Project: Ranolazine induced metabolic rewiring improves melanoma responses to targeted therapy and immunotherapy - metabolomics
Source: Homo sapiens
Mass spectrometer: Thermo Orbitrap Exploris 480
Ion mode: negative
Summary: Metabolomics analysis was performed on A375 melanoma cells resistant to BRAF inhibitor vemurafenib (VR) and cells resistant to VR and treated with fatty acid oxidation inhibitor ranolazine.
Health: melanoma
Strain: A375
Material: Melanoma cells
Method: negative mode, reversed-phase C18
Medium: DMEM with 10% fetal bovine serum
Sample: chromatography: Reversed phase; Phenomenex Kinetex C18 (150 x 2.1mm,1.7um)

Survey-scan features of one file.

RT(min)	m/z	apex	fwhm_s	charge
3.10	848.665	9.0e4	12	-
3.10	597.350	6.2e4	10	-
3.10	130.957	5.8e4	9	-
3.10	266.151	5.6e4	11	-
3.10	776.554	5.5e4	3	-
3.10	735.509	5.1e4	4	-
3.10	353.210	5.1e4	2	-
3.10	883.534	5.0e4	2	-
3.10	613.560	1.7e5	4	1
3.10	160.936	8.4e4	6	-
3.10	229.067	7.3e4	13	-
3.10	160.911	7.1e4	20	-
3.10	849.550	6.9e4	3	-
3.10	215.033	5.5e4	3	-
3.11	369.259	6.7e4	10	-
3.11	419.239	9.6e4	5	-
3.12	367.270	8.1e4	8	-
3.12	78.919	7.0e4	33	-
3.13	237.098	5.2e4	5	-
3.13	377.237	2.7e5	2	1
3.13	363.252	2.6e5	2	1
3.13	611.526	1.5e5	2	1
3.13	559.471	7.4e4	3	-
3.13	97.328	7.2e4	5	-
3.13	125.900	6.9e4	6	-
3.13	687.395	5.9e4	2	-
3.13	243.124	4.9e4	11	-
3.14	755.641	1.1e5	2	1
3.14	339.207	8.6e4	2	-
3.14	521.334	7.8e4	1	-
3.14	349.236	7.0e4	2	-
3.14	317.225	5.0e4	1	-
3.14	134.865	8.3e4	10	-
3.15	327.254	6.0e4	3	-
3.15	367.271	5.5e4	1	-
3.15	342.178	7.9e4	4	-
3.15	153.869	4.9e4	8	-
3.16	83.025	7.7e5	4	-
3.16	614.562	5.7e4	4	-
3.16	582.510	5.6e4	5	-
3.16	389.330	5.1e4	7	-
3.16	627.354	6.9e4	3	-
3.16	599.501	6.1e4	6	-
3.16	207.106	5.3e4	13	-
3.17	896.587	5.9e4	3	-
3.17	200.986	5.2e4	16	-
3.17	106.041	5.8e5	2	-
3.17	596.526	8.6e4	6	-
3.17	276.054	6.1e4	8	-
3.17	66.010	5.3e4	2	-
3.17	222.125	5.2e4	11	-
3.18	538.388	5.0e4	11	-
3.18	257.103	4.9e4	5	-
3.19	913.581	6.6e5	4	1
3.19	457.226	3.4e5	1	-
3.19	572.482	2.1e5	8	1
3.19	639.557	1.9e5	2	1
3.19	400.307	1.7e5	2	-
3.19	731.436	7.4e4	5	-
3.19	104.331	6.8e4	1	-
3.19	68.171	5.2e4	2	-
3.19	653.459	1.8e5	9	-
3.19	596.348	1.2e5	5	-
3.19	420.297	1.2e5	2	-
3.19	920.632	9.1e4	4	-
3.19	823.645	9.1e4	8	1
3.19	417.307	9.0e4	1	-
3.19	748.522	8.1e4	4	-
3.19	513.366	7.0e4	2	-
3.19	655.456	6.9e4	6	-
3.19	776.553	5.9e4	3	-
3.19	307.264	2.1e5	2	-
3.19	259.013	4.9e4	6	-
3.20	126.965	8.8e4	20	-
3.20	871.570	6.5e4	4	-
3.20	137.987	6.5e4	4	-
3.20	102.957	9.3e4	11	-
3.20	451.292	5.4e4	7	-
3.21	106.041	3.1e5	1	-
3.21	403.324	1.0e5	3	1
3.21	417.205	6.8e4	2	-
3.21	201.906	9.7e4	12	-
3.22	118.927	6.6e5	6	-
3.22	89.024	2.7e5	8	-
3.22	132.900	1.6e5	3	-
3.22	118.970	1.2e5	11	-
3.22	372.294	5.2e4	6	-
3.23	106.041	7.3e5	1	-
3.23	341.174	5.2e5	13	-
3.23	221.121	4.5e5	21	-
3.23	119.947	2.1e5	14	-
3.23	92.928	1.8e5	11	-
3.23	343.171	1.8e5	12	1
3.23	137.892	1.4e5	2	-
3.23	174.887	9.9e4	4	-
3.23	421.149	8.4e4	6	-
3.23	175.080	6.9e4	9	-
3.23	97.328	6.2e4	4	-
3.23	143.991	1.9e5	22	-
3.23	392.317	7.9e4	4	-
3.23	223.020	7.5e4	5	-
3.24	157.052	6.0e5	1	-
3.24	171.068	5.9e5	2	-
3.24	159.067	3.6e5	1	-
3.24	146.966	1.8e5	11	-
3.24	169.051	1.5e5	2	-
3.24	173.083	1.3e5	1	-
3.24	185.082	9.6e4	4	-
3.24	114.934	7.7e5	2	-
3.25	305.023	5.3e4	4	-
3.25	269.249	6.4e5	2	1
3.25	599.544	8.8e4	2	1
3.25	351.252	6.3e4	2	-
3.26	121.944	8.4e4	12	-
3.27	145.052	1.6e5	2	-
3.28	98.320	8.5e4	2	-
3.28	172.958	8.4e4	2	-
3.28	240.077	6.1e4	4	-
3.28	257.103	4.9e4	5	-
3.29	400.307	6.4e5	5	-
3.29	611.384	1.5e5	9	-
3.29	160.937	9.4e4	7	-
3.29	133.992	7.3e4	2	-
3.29	104.582	7.2e4	1	-
3.29	418.307	1.7e5	6	-
3.29	398.283	1.0e5	4	-
3.29	125.900	7.2e4	3	-
3.29	141.924	6.8e4	2	-
3.30	227.399	5.6e5	3	-
3.30	515.432	7.7e4	5	-
3.30	420.296	5.7e5	4	1
3.30	401.310	1.8e5	6	-
3.30	418.340	1.8e5	4	-
3.30	639.557	9.4e4	4	-
3.30	104.582	9.4e4	2	-
3.30	79.624	7.9e4	1	-
3.30	98.819	7.1e4	1	-
3.30	98.571	6.4e4	5	-
3.31	104.331	4.5e5	4	-
3.31	98.320	2.9e5	3	-
3.31	79.513	2.1e5	2	-
3.31	683.583	2.0e5	2	1
3.31	873.649	2.0e5	2	1
3.31	683.565	1.7e5	2	1
3.31	100.827	1.2e5	3	-
3.31	757.566	9.9e4	3	-
3.31	497.218	8.4e4	2	-
3.31	433.333	8.2e4	2	-
3.31	641.573	6.4e5	4	1
3.31	785.670	4.3e5	2	1
3.31	533.352	3.9e5	9	1
3.31	617.482	3.8e5	3	-
3.31	477.289	2.6e5	3	-
3.31	831.694	2.1e5	2	-
3.31	832.696	1.9e5	2	-
3.31	340.203	1.5e5	5	-
3.31	788.523	1.5e5	5	1
3.31	762.508	1.4e5	4	-
3.31	687.596	1.3e5	3	-
3.31	104.330	1.1e5	4	-
3.31	561.365	1.0e5	3	-
3.31	611.330	9.0e4	5	-
3.31	168.034	8.3e4	5	-
3.32	227.401	6.4e5	3	-
3.32	396.286	2.3e5	4	-
3.32	395.258	1.4e5	5	-
3.33	180.034	2.3e5	6	-
3.33	746.513	1.5e5	4	-
3.33	551.362	1.5e5	2	-
3.33	618.485	1.1e5	4	-
3.33	701.540	1.1e5	3	-
3.33	366.222	9.2e4	6	-
3.33	529.447	7.9e4	2	-
3.33	738.508	7.5e4	7	-
3.33	149.995	6.8e4	22	-
3.33	720.498	3.0e5	9	-
3.33	455.232	2.0e5	2	-
3.33	459.232	2.0e5	3	-
3.33	572.481	1.3e5	2	-
3.33	687.578	1.1e5	4	-
3.33	351.252	1.1e5	2	-
3.33	756.530	9.6e4	1	-
3.33	417.356	9.6e4	4	-
3.33	655.422	7.4e4	1	-
3.33	453.271	7.2e4	3	-
3.33	677.449	7.0e4	6	-
3.33	298.070	5.4e4	2	-
3.33	242.176	5.0e4	4	-
3.34	198.932	6.4e4	5	-
3.34	231.087	5.7e4	4	-
3.34	297.244	5.6e4	7	-
3.35	688.581	5.1e4	1	-
3.35	137.987	7.3e4	6	-
3.35	279.127	4.9e4	5	-
3.35	538.377	4.9e4	3	-
3.36	377.299	8.5e4	2	-
3.36	168.989	7.1e4	5	-
3.36	424.274	6.7e4	5	-
3.36	126.905	5.3e4	4	-
3.37	133.992	5.7e4	9	-
